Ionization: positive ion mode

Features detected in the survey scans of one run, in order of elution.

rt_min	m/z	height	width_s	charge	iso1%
5.81	1209.856	2.9e1	5	-	-
5.81	741.213	2.7e1	5	-	-
5.83	429.144	3.8e1	3	-	-
5.83	407.166	3.1e1	3	-	-
5.83	719.212	5.6e1	3	-	-
5.83	754.259	4.7e1	2	-	-
5.84	141.960	3.8e1	26	-	-
5.87	113.964	6.2e1	45	-	-
5.87	569.135	4.5e1	5	-	-
5.87	1130.312	2.9e1	4	-	-
5.89	121.025	2.5e1	4	-	-
5.89	775.203	6.3e1	4	-	-
5.90	139.037	5.1e1	3	-	-
5.91	925.052	2.4e1	4	-	-
5.92	515.252	4.3e1	4	-	-
5.94	527.156	4.7e1	4	-	-
5.94	689.199	5.0e1	5	1	57
5.96	1136.946	5.4e1	6	-	-
5.97	687.179	3.5e1	3	-	-
5.98	745.192	4.3e1	4	-	-
5.99	741.205	5.0e1	4	1	43
6.00	111.982	2.1e1	20	-	-
6.01	128.953	4.6e1	2	-	-
6.03	469.111	6.8e1	4	-	-
6.04	141.962	3.5e1	3	-	-
6.05	631.164	5.4e1	2	1	32
6.05	128.950	4.9e1	5	-	-
6.05	271.185	2.1e1	4	-	-
6.05	807.335	2.7e1	4	-	-
6.07	681.181	2.6e1	3	-	-
6.09	828.275	2.2e1	4	-	-
6.10	331.074	6.0e1	6	-	-
6.11	761.193	3.8e1	3	-	-
6.11	671.192	8.0e1	5	1	41
6.11	711.189	7.1e1	5	1	31
6.11	515.115	2.8e1	4	-	-
6.11	528.147	2.1e1	4	-	-
6.12	113.964	5.1e1	13	-	-
6.12	393.076	4.6e1	4	-	-
6.13	817.218	3.4e1	3	-	-
6.13	509.137	2.2e1	5	-	-
6.16	112.016	2.1e1	17	-	-
6.21	447.214	2.3e1	4	-	-
6.22	141.961	3.0e1	16	-	-
6.22	801.212	5.8e1	4	-	-
6.24	661.284	3.3e1	5	-	-
6.24	342.306	2.1e1	4	-	-
6.26	112.013	2.2e1	6	-	-
6.27	473.227	2.6e1	3	-	-
6.27	711.173	2.5e1	5	-	-
6.27	271.195	2.3e1	4	-	-
6.28	711.191	3.0e1	3	-	-
6.29	331.081	4.4e1	4	-	-
6.29	509.136	3.6e1	4	-	-
6.29	599.175	2.5e1	4	1	56
6.31	431.126	5.5e1	5	-	-
6.32	179.142	6.9e1	5	-	-
6.32	161.132	4.6e1	3	-	-
6.33	806.335	3.5e1	3	-	-
6.33	413.138	2.9e1	2	-	-
6.33	847.256	2.2e1	7	-	-
6.33	112.017	2.2e1	4	-	-
6.34	613.156	6.6e1	3	-	-
6.34	683.352	3.9e1	4	-	-
6.34	257.226	3.5e1	5	-	-
6.34	482.309	2.9e1	4	-	-
6.34	612.168	2.8e1	4	-	-
6.35	301.249	5.9e1	5	-	-
6.36	515.117	3.8e1	4	-	-
6.38	442.266	5.7e1	5	-	-
6.38	799.261	3.6e1	4	-	-
6.39	806.188	5.5e1	4	2	70
6.39	605.283	4.4e1	6	-	-
6.39	811.285	3.6e1	4	-	-
6.40	1574.504	3.9e1	5	1	113
6.40	1541.462	2.5e1	3	-	-
6.40	866.300	2.3e1	5	-	-
6.41	556.152	9.3e1	2	-	-
6.41	778.228	8.6e1	5	1	61
6.41	832.151	5.5e1	5	1	84
6.41	817.196	5.4e1	4	1	49
6.41	177.055	5.4e1	5	-	-
6.41	605.294	4.7e1	4	-	-
6.41	743.209	4.2e1	4	1	36
6.41	965.286	3.5e1	3	-	-
6.42	810.275	7.8e1	5	-	-
6.42	255.209	7.3e1	5	-	-
6.42	807.192	6.6e1	3	-	-
6.42	560.151	2.8e1	4	-	-
6.42	574.175	2.3e1	5	-	-
6.43	281.224	6.2e1	3	-	-
6.43	600.336	3.7e1	4	-	-
6.43	128.954	3.4e1	6	-	-
6.44	195.134	3.3e1	5	-	-
6.48	729.207	4.7e1	5	-	-
6.48	166.085	2.1e1	4	-	-
6.49	405.114	3.5e1	5	-	-
6.50	893.792	2.6e1	7	-	-
6.53	141.957	3.0e1	7	-	-
6.53	111.983	2.2e1	12	-	-
6.54	779.232	2.2e1	5	-	-
6.55	699.192	2.1e1	4	-	-
6.61	315.231	9.6e1	5	-	-
6.61	535.280	3.2e1	5	-	-
6.61	729.361	2.8e1	6	-	-
6.61	770.355	2.2e1	6	-	-
6.62	800.286	4.1e1	5	-	-
6.62	513.301	3.1e1	5	-	-
6.64	769.361	4.0e1	5	-	-
6.65	549.303	9.4e1	5	-	-
6.65	567.309	4.5e1	5	-	-
6.65	801.292	3.7e1	6	1	58
6.65	115.968	2.1e1	4	-	-
6.71	186.959	3.4e1	9	-	-
6.72	557.161	3.9e1	5	-	-
6.73	141.961	3.9e1	23	-	-
6.73	803.229	3.1e1	5	-	-
6.76	803.241	3.2e1	5	-	-
6.76	821.231	3.4e1	3	-	-
6.76	838.265	2.3e1	5	-	-
6.77	839.248	2.1e1	5	-	-
6.78	130.967	6.3e1	38	-	-
6.80	821.243	3.4e1	3	-	-
6.80	110.017	2.2e1	23	-	-
6.82	285.168	2.6e1	4	-	-
6.82	128.952	5.6e1	61	-	-
6.83	186.956	3.7e1	9	-	-
6.92	599.177	2.6e1	5	-	-
6.98	557.167	5.4e1	4	-	-
6.98	621.293	2.8e1	4	-	-
6.98	271.061	6.6e1	5	-	-
6.99	115.964	2.1e1	13	-	-
7.00	652.219	2.3e1	4	-	-
7.03	186.958	3.5e1	10	-	-
7.03	821.229	2.6e1	4	-	-
7.05	141.959	3.8e1	23	-	-
7.05	839.239	3.0e1	4	-	-
7.07	330.070	4.9e1	5	-	-
7.08	430.007	3.2e1	3	-	-
7.08	861.226	2.4e1	5	-	-
7.09	549.131	5.2e1	3	-	-
7.09	529.152	3.9e1	7	-	-
7.09	426.021	2.7e1	4	-	-
7.09	601.315	4.4e1	2	-	-
7.12	712.208	6.9e1	3	-	-
7.14	374.288	5.9e1	4	-	-
7.14	621.431	5.6e1	2	-	-
7.14	1092.501	4.6e1	6	-	-
7.14	732.354	3.1e1	5	-	-
7.14	706.373	3.0e1	5	1	57
7.15	267.068	4.7e1	7	-	-
7.15	506.361	4.0e1	5	-	-
7.15	295.221	2.9e1	3	-	-
7.16	367.182	7.7e1	3	-	-
7.16	1091.500	3.2e1	6	-	-
7.17	424.150	2.4e1	4	-	-
7.17	719.373	2.3e1	5	-	-
7.18	680.431	8.6e1	4	-	-
7.18	708.372	6.0e1	6	-	-
7.18	159.117	6.0e1	6	-	-
7.18	374.283	5.9e1	6	-	-
7.18	621.424	5.7e1	3	-	-
7.18	557.159	4.9e1	2	1	37
7.18	709.372	4.7e1	6	-	-
7.18	585.414	4.5e1	4	1	54
7.18	692.359	4.2e1	5	-	-
7.18	346.252	3.8e1	8	-	-
7.18	135.116	3.8e1	6	-	-
7.18	258.196	2.6e1	5	-	-
7.18	167.142	2.3e1	5	-	-
7.19	487.344	7.3e1	5	-	-
7.19	681.417	6.6e1	6	-	-
7.19	365.139	6.6e1	3	-	-
7.19	177.127	6.6e1	6	-	-
7.19	603.423	6.4e1	5	-	-
7.19	235.171	6.1e1	2	-	-
7.19	311.223	5.5e1	6	-	-
7.19	133.101	5.1e1	6	-	-
7.19	307.087	4.6e1	8	-	-
7.19	239.181	3.5e1	5	-	-
7.20	213.150	6.2e1	6	-	-
7.20	367.187	5.4e1	4	-	-
7.20	360.274	4.2e1	6	-	-
7.20	107.086	2.7e1	4	-	-
7.20	962.433	2.6e1	4	1	73
7.21	557.163	5.8e1	3	-	-
7.22	497.141	8.2e1	5	-	-
7.24	297.223	4.5e1	5	-	-
7.24	603.275	2.9e1	7	-	-
7.25	315.234	2.5e1	6	-	-
7.28	425.178	7.8e1	6	-	-
7.29	141.959	3.7e1	11	-	-
7.29	110.016	2.1e1	4	-	-
7.31	549.128	2.5e1	5	-	-
7.31	659.135	2.5e1	7	-	-
7.33	141.962	3.0e1	7	-	-
7.35	111.982	3.2e1	9	-	-
7.37	112.015	3.3e1	20	-	-
7.38	226.179	2.6e1	4	-	-
7.39	396.228	2.1e1	5	-	-
7.40	186.956	3.9e1	16	-	-
7.41	186.959	3.8e1	8	-	-
7.42	128.952	4.9e1	19	-	-
7.43	473.132	2.7e1	6	-	-
7.44	401.179	5.7e1	7	-	-
7.46	141.962	5.0e1	6	-	-
7.49	238.067	2.2e1	6	-	-
7.50	599.187	2.2e1	4	-	-
7.51	323.080	3.8e1	7	-	-
7.52	186.958	3.4e1	7	-	-
7.53	112.017	3.1e1	8	-	-
7.53	283.061	2.2e1	6	-	-
7.53	147.116	5.5e1	7	-	-
7.53	251.123	2.4e1	4	-	-
7.55	612.293	9.1e1	4	-	-
7.56	213.148	9.1e1	8	-	-
7.56	159.117	7.1e1	8	-	-
7.56	613.294	6.0e1	4	-	-
7.56	1097.558	3.2e1	4	-	-
7.57	177.126	7.7e1	4	-	-
7.57	684.474	7.1e1	5	-	-
7.58	481.316	2.8e1	3	-	-
7.59	366.150	9.2e1	7	-	-
7.59	267.066	5.2e1	4	-	-
7.59	362.291	5.0e1	6	-	-
7.59	1461.732	3.9e1	6	-	-
7.59	386.166	2.6e1	3	-	-
7.59	387.166	8.5e1	9	-	-
7.59	259.208	3.2e1	3	-	-
7.61	607.452	3.2e1	6	-	-
7.62	366.146	8.5e1	3	-	-
7.62	376.304	6.3e1	8	1	29
7.62	489.358	5.3e1	5	-	-
7.62	1097.546	4.7e1	3	1	65
7.62	713.397	4.4e1	7	-	-
7.62	362.286	3.9e1	4	-	-
7.62	625.466	3.7e1	5	-	-
7.62	885.248	2.4e1	4	-	-
7.63	177.128	6.7e1	2	-	-
7.63	720.407	5.6e1	7	-	-
7.63	712.401	5.4e1	7	-	-
7.63	167.142	3.6e1	12	-	-
7.63	1100.562	2.9e1	3	-	-
7.63	851.530	2.5e1	7	-	-
7.63	710.388	2.4e1	5	-	-
7.63	722.404	2.2e1	3	-	-
7.64	171.102	3.7e1	7	-	-
7.64	481.307	2.6e1	4	-	-
7.64	135.116	6.2e1	9	-	-
7.64	426.169	3.4e1	8	-	-
7.64	107.085	2.2e1	6	-	-
7.65	133.101	6.7e1	9	-	-
7.65	603.316	5.5e1	4	-	-
7.67	119.084	7.2e1	8	1	13
7.67	121.102	4.3e1	8	-	-
7.67	268.072	2.9e1	6	-	-
7.68	135.118	5.6e1	6	-	-
7.68	268.078	3.1e1	4	-	-
7.70	467.272	3.5e1	9	1	49
7.70	501.192	2.3e1	3	-	-
7.71	452.222	4.9e1	5	-	-
7.71	121.099	3.1e1	5	-	-
7.72	162.135	9.5e1	6	-	-
7.72	137.132	6.7e1	7	1	14
7.72	749.296	6.0e1	7	-	-
7.72	750.301	5.1e1	5	-	-
7.72	453.266	4.9e1	6	-	-
7.72	105.068	4.8e1	7	-	-
7.72	273.076	4.4e1	4	-	-
7.72	504.214	3.1e1	6	-	-
7.72	752.311	2.9e1	5	-	-
7.72	761.293	2.7e1	3	-	-
7.72	215.165	2.2e1	5	-	-
7.73	467.261	3.9e1	3	-	-
7.73	186.955	2.5e1	5	-	-
7.73	740.348	2.1e1	5	-	-
7.74	536.151	2.4e1	5	-	-
7.81	111.982	2.1e1	3	-	-
7.81	275.193	2.0e1	5	-	-
7.87	351.211	5.2e1	4	-	-
7.87	128.951	4.5e1	9	-	-
7.88	602.355	7.3e1	2	-	-
7.88	275.197	2.2e1	5	-	-
7.89	128.954	4.1e1	9	-	-
7.89	258.234	2.6e1	6	-	-
7.89	110.018	2.6e1	20	-	-
7.89	603.343	2.5e1	5	-	-
7.91	302.257	3.9e1	3	-	-
7.91	154.988	2.1e1	4	-	-
7.91	513.280	6.2e1	9	1	39
7.91	576.208	2.2e1	6	-	-
7.92	141.961	4.2e1	18	-	-
7.92	273.224	2.1e1	7	-	-
7.93	299.237	4.6e1	6	-	-
7.93	485.290	4.3e1	9	-	-
7.93	605.289	4.2e1	4	-	-
7.94	547.284	4.5e1	4	-	-
7.95	485.280	3.7e1	8	-	-
7.95	637.238	2.4e1	4	-	-
7.96	602.348	7.3e1	5	-	-
7.96	680.269	6.6e1	7	-	-
7.97	682.271	4.5e1	9	-	-
7.97	684.258	2.9e1	4	-	-
7.97	569.326	2.6e1	8	-	-
7.97	1191.617	2.3e1	3	-	-
7.97	505.279	7.2e1	8	-	-
7.97	249.061	2.8e1	7	-	-
7.97	623.272	2.2e1	3	-	-
7.98	283.240	8.5e1	5	-	-
7.98	569.313	2.5e1	7	-	-
7.99	487.292	3.9e1	3	-	-
7.99	529.275	2.6e1	7	-	-
7.99	514.288	2.4e1	5	-	-
8.00	511.269	2.4e1	5	-	-
8.01	547.294	5.3e1	4	-	-
8.01	299.234	4.6e1	7	-	-
8.01	605.297	4.2e1	4	-	-
8.01	565.296	2.8e1	5	-	-
8.02	583.304	2.1e1	3	-	-
8.02	128.951	4.7e1	15	-	-
8.02	111.985	2.3e1	11	-	-
8.03	885.239	2.1e1	3	-	-
8.08	139.986	2.2e1	3	-	-
8.12	141.958	4.0e1	4	-	-
8.13	111.984	2.7e1	10	-	-
8.19	149.024	2.5e1	8	-	-
8.20	186.957	3.7e1	26	-	-
8.21	115.964	2.3e1	12	-	-
8.29	112.015	3.9e1	33	-	-
8.33	141.959	4.0e1	11	-	-
8.35	113.964	6.1e1	136	-	-
8.38	547.285	3.0e1	5	-	-
8.39	128.952	4.9e1	10	-	-
8.41	353.228	3.3e1	7	-	-
8.45	111.985	2.5e1	4	-	-
8.46	154.990	2.1e1	10	-	-
8.47	110.018	2.4e1	32	-	-
8.51	497.306	2.7e1	5	-	-
8.52	128.950	4.3e1	5	-	-
8.52	111.982	2.8e1	3	-	-
8.57	139.987	2.1e1	10	-	-
8.64	128.952	4.9e1	10	-	-
8.65	111.983	2.9e1	8	-	-
8.68	186.957	3.8e1	17	-	-
8.69	265.107	5.2e1	4	-	-
8.76	141.960	4.6e1	30	-	-
8.84	333.208	4.4e1	3	-	-
8.84	145.931	2.3e1	4	-	-
8.84	276.206	2.1e1	8	-	-
8.89	186.962	4.1e1	3	-	-
8.90	288.287	2.7e1	6	-	-
8.90	139.987	2.3e1	11	-	-
8.94	333.203	4.5e1	3	-	-
8.95	275.202	7.2e1	10	-	-
8.96	128.952	5.0e1	38	-	-
8.98	186.958	3.5e1	7	-	-
9.03	141.962	4.1e1	7	-	-
9.07	389.186	6.4e1	4	-	-
9.07	790.373	4.9e1	10	1	42
9.07	795.335	8.6e1	3	1	62
9.07	267.119	6.3e1	5	-	-
9.07	466.219	6.2e1	10	-	-
9.08	419.225	5.1e1	11	-	-
9.08	486.093	3.6e1	4	-	-
9.09	115.964	2.3e1	22	-	-
9.10	425.136	4.7e1	8	-	-
9.12	186.958	3.2e1	3	-	-
9.13	130.966	4.3e1	10	-	-
9.13	369.164	3.2e1	5	-	-
9.13	487.098	2.5e1	9	-	-
9.13	489.240	2.2e1	5	-	-
9.14	410.164	8.6e1	5	-	-
9.14	488.259	2.9e1	4	-	-
9.15	121.066	7.9e1	5	-	-
9.15	267.124	7.2e1	9	-	-
9.15	258.245	2.2e1	6	-	-
9.16	474.247	7.5e1	10	1	38
9.20	169.980	2.1e1	5	-	-
9.22	288.291	5.6e1	5	-	-
9.22	186.957	3.6e1	6	-	-
9.22	139.990	2.0e1	11	-	-
9.25	186.961	3.7e1	3	-	-
9.30	130.968	5.4e1	12	-	-
9.30	186.956	4.3e1	10	-	-
9.32	139.986	2.3e1	4	-	-
9.35	141.964	4.1e1	11	-	-
9.39	128.950	4.4e1	8	-	-
9.39	130.969	3.9e1	4	-	-
9.39	141.960	3.7e1	27	-	-
9.44	186.960	4.2e1	19	-	-
9.53	139.989	2.5e1	25	-	-
9.54	130.966	3.0e1	3	-	-
9.56	128.953	4.2e1	14	-	-
9.60	141.957	3.7e1	3	-	-
9.60	143.963	2.1e1	10	-	-
9.61	158.962	9.4e1	51	1	12
9.61	130.969	4.8e1	5	-	-
9.67	128.950	4.1e1	10	-	-
9.71	110.016	2.5e1	5	-	-
9.74	953.488	2.4e1	11	-	-
